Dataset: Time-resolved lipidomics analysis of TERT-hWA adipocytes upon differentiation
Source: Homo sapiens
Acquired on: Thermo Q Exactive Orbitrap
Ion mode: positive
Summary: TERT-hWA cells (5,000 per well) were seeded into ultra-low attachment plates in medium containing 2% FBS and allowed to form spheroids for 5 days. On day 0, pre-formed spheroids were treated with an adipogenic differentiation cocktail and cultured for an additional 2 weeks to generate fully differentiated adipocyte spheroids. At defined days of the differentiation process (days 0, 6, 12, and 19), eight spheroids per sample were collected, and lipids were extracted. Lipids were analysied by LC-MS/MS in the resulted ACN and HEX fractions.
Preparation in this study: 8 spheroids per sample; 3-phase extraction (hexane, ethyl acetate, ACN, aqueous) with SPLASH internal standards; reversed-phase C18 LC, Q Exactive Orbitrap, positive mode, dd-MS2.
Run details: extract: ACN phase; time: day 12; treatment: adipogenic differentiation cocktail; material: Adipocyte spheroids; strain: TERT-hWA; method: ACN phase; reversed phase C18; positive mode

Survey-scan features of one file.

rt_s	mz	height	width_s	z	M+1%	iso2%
303	406.352	5.5e4	107	-	-	-
303	416.813	4.9e4	446	-	-	-
306	927.503	5.3e4	43	1	67	-
306	955.497	4.0e4	19	-	-	-
306	911.528	3.6e4	16	-	-	-
306	524.452	2.8e4	38	-	-	-
309	906.574	4.2e4	24	-	-	-
311	340.394	1.2e5	27	-	-	-
311	390.249	3.6e4	16	-	-	-
311	404.265	3.2e4	86	-	-	-
314	466.330	9.2e4	11	-	-	-
314	630.805	7.1e4	307	-	-	-
314	399.267	4.3e4	54	-	-	-
314	310.223	3.8e4	35	-	-	-
314	418.810	3.5e4	246	-	-	-
314	365.267	3.3e4	13	-	-	-
314	330.228	3.2e4	21	-	-	-
314	323.190	3.0e4	22	-	-	-
314	453.862	3.0e4	32	-	-	-
317	290.867	1.5e5	454	-	-	-
317	317.305	1.1e5	102	-	-	-
317	484.801	4.7e4	436	-	-	-
317	339.288	3.7e4	78	-	-	-
317	427.246	3.4e4	21	-	-	-
317	299.147	3.3e4	19	-	-	-
317	253.143	2.9e4	19	-	-	-
319	444.324	5.7e4	51	-	-	-
319	492.885	4.8e4	342	-	-	-
319	357.300	3.8e4	35	-	-	-
322	656.227	1.4e5	16	1	61	-
322	399.251	5.3e4	142	-	-	-
322	392.266	3.8e4	102	-	-	-
322	327.142	3.4e4	24	-	-	-
322	332.916	3.3e4	59	-	-	-
322	374.254	3.0e4	40	-	-	-
325	374.327	5.2e4	91	-	-	-
325	251.127	3.2e4	22	-	-	-
325	719.855	3.2e4	22	-	-	-
327	337.314	3.1e4	35	-	-	-
330	524.453	1.6e5	11	-	-	-
330	328.321	1.1e5	46	-	-	-
330	362.327	4.7e4	81	-	-	-
330	313.162	3.7e4	134	-	-	-
330	408.333	2.9e4	21	-	-	-
333	376.233	3.9e4	35	-	-	-
333	709.825	3.9e4	38	-	-	-
333	261.243	3.8e4	41	-	-	-
333	413.304	3.6e4	35	-	-	-
333	495.834	3.2e4	86	-	-	-
333	604.790	3.1e4	24	-	-	-
333	691.419	3.1e4	19	-	-	-
333	557.446	2.8e4	35	-	-	-
333	375.845	2.7e4	16	-	-	-
336	413.244	5.1e4	78	-	-	-
336	819.518	4.7e4	35	-	-	-
336	282.835	3.6e4	112	-	-	-
336	321.206	2.9e4	19	-	-	-
338	480.427	1.4e5	16	-	-	-
338	473.322	7.1e4	67	-	-	-
338	364.306	3.5e4	27	-	-	-
338	283.226	3.5e4	224	-	-	-
338	474.380	3.3e4	16	-	-	-
341	358.854	1.4e5	441	-	-	-
341	426.842	1.1e5	414	1	31	42
341	494.830	1.0e5	382	-	-	-
341	478.353	1.0e5	65	-	-	-
341	413.238	7.4e4	73	-	-	-
341	536.167	6.4e4	161	-	-	-
341	413.290	5.1e4	59	-	-	-
341	798.591	4.7e4	22	-	-	-
341	294.192	3.5e4	32	-	-	-
341	340.931	3.4e4	208	-	-	-
341	340.212	3.1e4	19	-	-	-
341	328.248	3.0e4	30	-	-	-
344	300.217	1.2e5	22	-	-	-
344	420.369	1.1e5	62	-	-	-
344	436.318	1.0e5	67	-	-	-
344	364.234	7.0e4	46	-	-	-
344	481.255	6.7e4	32	-	-	-
344	616.816	6.4e4	353	-	-	-
344	304.212	6.1e4	394	-	-	-
344	524.395	5.6e4	30	-	-	-
344	391.251	5.4e4	56	-	-	-
344	360.238	5.2e4	421	-	-	-
344	436.303	4.7e4	54	-	-	-
344	420.260	4.6e4	54	-	-	-
344	406.244	4.6e4	251	-	-	-
344	261.149	4.3e4	56	-	-	-
344	336.238	4.2e4	243	-	-	-
344	507.369	4.0e4	43	-	-	-
344	336.202	3.9e4	54	-	-	-
344	317.886	3.9e4	140	-	-	-
344	470.813	3.9e4	324	-	-	-
344	308.207	3.6e4	35	-	-	-
344	290.160	3.0e4	24	-	-	-
344	281.165	2.8e4	21	-	-	-
346	436.400	1.4e5	16	-	-	-
346	546.408	1.1e5	54	-	-	-
346	563.370	1.1e5	54	-	-	-
346	430.390	1.1e5	19	-	-	-
